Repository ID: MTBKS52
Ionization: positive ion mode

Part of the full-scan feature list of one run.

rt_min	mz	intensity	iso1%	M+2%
4.30	610.274	1.8e1	-	-
4.30	694.073	1.3e1	-	-
4.30	536.225	3.8e1	-	-
4.31	139.022	1.0e1	-	-
4.32	666.201	1.4e1	-	-
4.33	611.157	4.2e1	39	-
4.33	593.159	2.9e1	-	-
4.34	156.970	1.0e1	-	-
4.35	112.017	1.4e1	-	-
4.35	145.934	1.2e1	-	-
4.35	117.933	1.1e1	-	-
4.36	171.991	1.0e1	-	-
4.36	111.019	3.2e1	-	-
4.36	111.983	2.1e1	-	-
4.36	609.290	1.1e1	-	-
4.38	452.215	1.0e1	-	-
4.39	395.095	4.2e1	-	-
4.39	536.221	3.3e1	-	-
4.39	197.081	2.9e1	-	-
4.39	406.054	2.6e1	-	-
4.39	105.033	1.9e1	-	-
4.39	781.200	1.3e1	-	-
4.40	520.327	2.4e1	-	-
4.41	756.201	3.6e1	-	-
4.41	518.231	1.7e1	-	-
4.41	623.136	1.6e1	-	-
4.41	1464.304	4.3e1	-	-
4.41	665.073	1.8e1	-	-
4.41	320.077	1.3e1	-	-
4.41	677.100	1.0e1	-	-
4.42	801.184	5.5e1	-	-
4.42	1302.250	5.5e1	-	-
4.42	464.134	4.9e1	-	-
4.42	1271.327	4.1e1	50	-
4.42	786.198	3.5e1	-	-
4.42	1573.406	3.2e1	-	-
4.42	683.102	1.1e1	-	-
4.42	676.104	1.0e1	-	-
4.43	803.190	2.0e1	-	-
4.46	115.962	1.0e1	-	-
4.46	804.430	1.0e1	-	-
4.47	169.982	1.0e1	-	-
4.48	186.958	3.4e1	-	-
4.49	111.020	4.0e1	-	-
4.50	581.153	1.7e1	-	-
4.50	737.405	1.7e1	-	-
4.50	612.168	1.3e1	-	-
4.51	141.961	3.4e1	-	-
4.51	112.017	1.3e1	-	-
4.52	536.231	2.2e1	-	-
4.52	403.159	1.6e1	-	-
4.52	596.165	4.8e1	-	-
4.53	682.131	3.5e1	-	-
4.53	514.908	1.0e1	-	-
4.54	715.129	3.7e1	-	-
4.54	579.164	3.0e1	-	-
4.55	594.162	1.4e1	-	-
4.55	114.972	1.3e1	-	-
4.57	569.316	2.0e1	-	-
4.57	496.219	1.9e1	-	-
4.57	115.964	1.5e1	-	-
4.57	772.029	1.5e1	-	-
4.58	186.954	3.1e1	-	-
4.63	111.984	2.2e1	-	-
4.63	481.229	1.4e1	-	-
4.63	481.223	1.7e1	-	-
4.64	611.159	3.2e1	-	-
4.64	437.997	2.1e1	-	-
4.64	404.151	1.0e1	-	-
4.65	625.172	2.4e1	-	-
4.65	115.966	1.3e1	-	-
4.66	609.172	3.3e1	-	-
4.66	137.060	1.9e1	-	-
4.66	342.147	1.9e1	-	-
4.67	594.149	3.7e1	-	-
4.68	186.963	2.9e1	-	-
4.68	578.166	1.7e1	-	-
4.68	110.018	1.5e1	-	-
4.68	165.056	3.5e1	-	-
4.68	540.241	1.7e1	-	-
4.69	303.045	3.4e1	-	-
4.69	565.152	1.7e1	-	-
4.70	545.198	3.2e1	-	-
4.71	112.018	1.4e1	-	-
4.72	469.174	1.2e1	-	-
4.73	141.957	3.7e1	-	-
4.73	736.406	1.0e1	-	-
4.74	186.961	3.1e1	-	-
4.74	171.990	1.2e1	-	-
4.74	735.896	1.1e1	-	-
4.75	596.170	2.2e1	-	-
4.78	186.958	3.6e1	-	-
4.79	100.508	1.2e1	-	-
4.80	111.982	1.9e1	-	-
4.82	596.160	1.9e1	-	-
4.84	374.997	3.4e1	-	-
4.84	141.960	3.2e1	-	-
4.85	679.099	3.2e1	-	-
4.85	428.068	2.6e1	35	-
4.85	165.057	2.0e1	-	-
4.85	800.211	3.3e1	-	-
4.85	856.130	3.3e1	-	-
4.85	678.096	3.1e1	-	-
4.85	827.666	2.6e1	-	-
4.85	816.215	2.0e1	-	-
4.86	1594.346	4.6e1	-	-
4.86	812.666	3.3e1	-	-
4.86	1626.345	2.3e1	-	-
4.86	814.163	1.5e1	-	-
4.87	826.131	3.7e1	-	-
4.87	413.062	3.0e1	-	-
4.88	770.204	3.6e1	-	-
4.88	870.131	1.5e1	-	-
4.89	648.078	3.1e1	-	-
4.89	413.570	1.0e1	-	-
4.90	348.084	1.3e1	-	-
4.91	139.987	1.0e1	-	-
4.93	171.996	1.3e1	-	-
4.94	433.073	3.8e1	-	-
4.95	717.195	4.2e1	-	-
4.95	321.066	1.1e1	-	-
4.96	579.173	3.0e1	-	-
4.96	159.965	1.5e1	-	-
4.96	567.168	5.2e1	32	-
4.97	355.117	2.7e1	-	-
4.97	112.959	1.2e1	-	-
4.99	671.185	4.8e1	-	-
4.99	624.282	1.6e1	-	-
5.01	596.174	1.9e1	-	-
5.01	154.990	1.3e1	-	-
5.02	169.979	1.9e1	-	-
5.03	569.312	4.6e1	62	-
5.04	661.166	4.7e1	-	-
5.05	595.161	3.4e1	-	-
5.10	599.137	2.2e1	-	-
5.12	317.029	4.9e1	-	-
5.12	317.034	5.0e1	-	-
5.12	112.013	1.6e1	-	-
5.12	114.974	1.2e1	-	-
5.14	569.185	5.0e1	-	-
5.14	787.208	3.7e1	-	-
5.14	552.257	3.4e1	-	-
5.14	803.227	1.8e1	-	-
5.14	139.987	1.3e1	-	-
5.15	112.959	1.6e1	-	-
5.16	182.984	1.0e1	-	-
5.17	799.162	2.5e1	-	-
5.18	115.963	1.3e1	-	-
5.18	588.328	2.3e1	-	-
5.22	111.981	2.1e1	-	-
5.23	141.958	3.3e1	-	-
5.23	112.017	1.7e1	-	-
5.25	110.017	2.0e1	-	-
5.25	112.013	1.6e1	-	-
5.25	171.996	1.3e1	-	-
5.26	891.179	3.1e1	-	-
5.27	115.969	1.7e1	-	-
5.27	182.984	1.1e1	-	-
5.29	831.195	1.9e1	-	-
5.29	1009.237	3.2e1	-	-
5.29	546.044	2.0e1	-	-
5.29	1241.393	1.2e1	-	-
5.30	829.184	5.4e1	-	-
5.30	332.080	1.7e1	-	-
5.30	999.238	1.6e1	-	-
5.30	634.080	1.5e1	-	-
5.30	708.095	1.4e1	-	-
5.30	426.028	1.2e1	-	-
5.31	522.245	4.5e1	-	-
5.31	633.085	3.5e1	-	-
5.31	771.222	2.7e1	-	-
5.31	636.051	2.1e1	-	-
5.31	145.931	1.0e1	-	-
5.32	508.120	2.0e1	-	-
5.33	139.988	1.2e1	-	-
5.34	186.956	4.1e1	-	-
5.34	114.972	1.1e1	-	-
5.35	266.066	1.5e1	-	-
5.36	195.138	3.9e1	-	-
5.36	133.100	2.1e1	-	-
5.36	267.066	1.4e1	-	-
5.38	110.020	1.7e1	-	-
5.40	112.017	1.6e1	-	-
5.40	115.968	1.5e1	-	-
5.40	185.115	1.2e1	-	-
5.40	158.003	1.1e1	-	-
5.40	835.265	3.4e1	-	-
5.42	186.959	3.4e1	-	-
5.43	111.983	2.2e1	-	-
5.45	145.928	1.2e1	-	-
5.45	159.963	1.4e1	-	-
5.47	659.194	5.1e1	-	-
5.47	392.257	1.5e1	-	-
5.48	171.993	1.3e1	-	-
5.49	112.015	2.4e1	-	-
5.50	145.925	1.2e1	-	-
5.51	100.509	1.2e1	-	-
5.53	747.216	1.9e1	-	-
5.53	159.968	1.6e1	-	-
5.53	236.942	1.1e1	-	-
5.54	514.150	2.3e1	-	-
5.54	491.116	2.3e1	-	-
5.54	517.149	1.2e1	-	-
5.56	186.957	3.8e1	-	-
5.56	715.187	3.0e1	-	-
5.56	114.970	1.1e1	-	-
5.57	801.220	5.0e1	34	-
5.57	169.972	1.1e1	-	-
5.58	597.167	1.3e1	-	-
5.63	493.135	3.0e1	-	-
5.64	171.993	1.7e1	-	-
5.64	159.969	1.0e1	-	-
5.67	115.963	1.7e1	-	-
5.68	241.884	1.3e1	-	-
5.68	743.250	1.0e1	-	-
5.69	110.017	1.7e1	-	-
5.70	567.167	5.4e1	-	-
5.71	141.961	4.1e1	-	-
5.71	169.980	1.3e1	-	-
5.72	114.968	1.5e1	-	-
5.72	711.199	4.7e1	-	-
5.73	112.959	1.4e1	-	-
5.75	771.210	5.1e1	-	-
5.77	467.056	1.2e1	-	-
5.78	330.075	3.5e1	-	-
5.78	112.963	1.6e1	-	-
5.80	110.019	1.5e1	-	-
5.82	171.990	1.7e1	-	-
5.83	759.209	3.8e1	-	-
5.83	241.887	1.0e1	-	-
5.85	141.960	3.8e1	-	-
5.88	1301.177	1.6e1	-	-
5.89	139.040	3.2e1	-	-
5.89	186.956	4.4e1	-	-
5.89	1548.164	2.5e1	-	-
5.90	237.960	4.7e1	-	-
5.90	121.030	2.0e1	-	-
5.93	139.987	1.5e1	-	-
5.93	145.928	1.4e1	-	-
5.95	717.205	1.3e1	-	-
5.97	156.968	1.2e1	-	-
5.98	687.194	2.3e1	-	-
6.00	156.972	1.4e1	-	-
6.01	182.977	1.4e1	-	-
6.02	186.963	3.6e1	-	-
6.03	112.957	1.6e1	-	-
6.03	171.994	1.4e1	-	-
6.05	110.021	1.0e1	-	-
6.05	154.989	2.0e1	-	-
6.06	775.215	5.3e1	44	-
6.06	169.978	2.0e1	-	-
6.07	659.197	2.5e1	32	-
6.07	100.508	1.4e1	-	-
6.07	114.972	1.3e1	-	-
6.07	111.518	1.0e1	-	-
6.09	112.961	1.2e1	-	-
6.11	115.966	1.7e1	-	-
6.11	141.960	3.8e1	-	-
6.12	393.081	1.7e1	-	-
6.13	331.084	2.2e1	-	-
6.15	241.892	1.3e1	-	-
6.15	114.971	1.0e1	-	-
6.16	111.984	2.7e1	-	-
6.17	112.962	1.1e1	-	-
6.20	115.963	1.8e1	-	-
6.21	112.018	2.1e1	-	-
6.22	186.958	4.6e1	-	-
6.23	100.507	1.3e1	-	-
6.23	114.968	1.2e1	-	-
6.24	643.179	1.6e1	-	-
6.26	241.885	1.1e1	-	-
6.27	139.989	1.4e1	-	-
6.27	114.972	1.0e1	-	-
6.30	690.222	1.8e1	-	-
6.30	432.134	1.0e1	-	-
6.31	112.955	1.4e1	-	-
6.32	161.134	3.5e1	-	-
6.33	112.017	2.3e1	-	-
6.33	169.980	1.9e1	-	-
6.33	481.318	3.1e1	-	-
6.36	112.014	2.5e1	-	-
6.36	670.175	1.5e1	-	-
6.37	171.995	1.7e1	-	-
6.39	154.992	2.0e1	-	-
6.40	824.292	4.9e1	-	-
6.41	559.161	3.9e1	-	-
6.41	547.285	3.3e1	-	-
6.41	832.153	2.8e1	-	-
6.42	111.982	2.3e1	-	-
6.45	169.974	1.2e1	-	-
6.47	419.091	4.4e1	-	-
6.47	115.968	2.0e1	-	-
6.47	100.510	1.5e1	-	-
6.48	419.095	4.4e1	-	-
6.48	729.215	3.1e1	-	-
6.48	405.124	1.7e1	-	-
6.48	171.994	1.6e1	-	-
6.49	158.005	1.1e1	-	-
6.50	111.985	2.1e1	-	-
6.50	111.520	1.1e1	-	-
6.52	159.962	1.4e1	-	-
6.53	102.010	1.0e1	-	-
6.55	186.958	4.4e1	-	-
6.55	159.965	1.5e1	-	-
6.55	114.969	1.4e1	-	-
6.56	169.981	1.8e1	-	-
6.62	549.304	3.8e1	-	-
6.62	186.962	3.8e1	-	-
6.63	800.298	1.4e1	65	-
6.65	139.989	1.8e1	-	-
6.66	111.983	3.0e1	-	-
6.69	154.994	1.5e1	-	-
6.70	186.957	4.2e1	-	-
6.70	169.974	1.5e1	-	-
6.70	117.936	1.3e1	-	-
6.71	115.965	2.0e1	-	-
6.71	100.508	1.7e1	-	-
6.71	236.942	1.3e1	-	-
6.71	184.988	1.0e1	-	-
6.72	159.962	1.4e1	-	-
6.72	114.971	1.0e1	-	-
6.78	169.976	1.8e1	-	-
6.78	156.968	1.1e1	-	-
6.81	141.960	4.5e1	-	-
6.82	169.980	1.8e1	-	-
6.82	111.519	1.2e1	-	-
6.82	112.964	1.5e1	-	-
6.83	111.979	2.5e1	-	-
6.84	186.958	4.1e1	-	-
6.84	154.991	1.8e1	-	-
6.84	158.006	1.2e1	-	-
6.84	241.885	1.1e1	-	-
6.85	159.965	1.3e1	-	-
6.85	258.887	1.2e1	-	-
6.87	169.977	2.2e1	-	-
6.89	182.986	1.5e1	-	-
6.92	145.934	1.8e1	-	-
6.93	171.996	1.5e1	-	-
6.95	114.968	1.3e1	-	-
6.96	159.967	1.4e1	-	-
6.97	111.985	2.4e1	-	-
7.00	599.304	3.7e1	-	-
7.01	126.961	1.2e1	-	-
7.03	497.141	3.1e1	-	-
7.03	115.966	2.2e1	-	-
7.04	111.981	2.7e1	-	-
7.05	169.978	1.7e1	-	-
7.05	171.995	1.3e1	-	-
7.05	184.985	1.1e1	-	-
7.05	113.015	1.0e1	-	-
7.08	330.073	1.8e1	-	-
7.09	186.956	4.2e1	-	-
7.09	139.991	1.3e1	-	-
7.09	258.897	1.1e1	-	-
7.11	145.932	1.1e1	-	-
7.12	141.963	4.4e1	-	-
7.14	182.975	1.4e1	-	-
7.15	382.143	1.1e1	-	-
7.15	307.090	4.7e1	-	-
7.15	257.189	3.9e1	-	-
7.15	235.170	3.2e1	-	-
7.15	387.146	2.3e1	-	-
7.15	732.355	1.4e1	-	-
7.15	695.384	1.0e1	-	-
7.15	163.037	1.0e1	-	-
7.16	715.380	4.5e1	-	-
7.16	267.065	4.4e1	-	-
7.16	680.452	2.8e1	-	-
7.16	708.378	2.6e1	-	-
7.16	1094.520	1.3e1	-	-
7.17	714.379	4.4e1	-	-
7.17	603.423	2.2e1	-	-
7.17	133.101	2.1e1	-	-
7.17	167.141	2.0e1	-	-
7.17	171.107	1.4e1	-	-
7.18	374.286	4.9e1	-	-
7.18	360.276	3.8e1	-	-
7.18	424.153	1.8e1	-	-
7.18	135.118	1.8e1	-	-
7.18	375.297	1.4e1	-	-
7.20	557.167	2.8e1	-	-
7.20	497.141	2.5e1	-	-
7.20	139.990	1.5e1	-	-
7.22	126.956	1.1e1	-	-
7.23	111.982	2.4e1	-	-
7.23	169.975	1.4e1	-	-
7.25	110.018	2.4e1	-	-
7.26	159.968	1.4e1	-	-
7.26	182.978	1.3e1	-	-
7.30	659.145	1.2e1	42	-
7.30	139.994	9.7e0	-	-
7.31	186.959	4.7e1	-	-
7.31	111.986	3.2e1	-	-
7.31	112.958	1.4e1	-	-
7.33	141.961	4.5e1	-	-
7.35	154.992	1.9e1	-	-
7.39	117.934	1.0e1	-	-
7.40	169.977	2.3e1	-	-
7.42	127.041	1.0e1	-	-
7.44	111.520	1.3e1	-	-
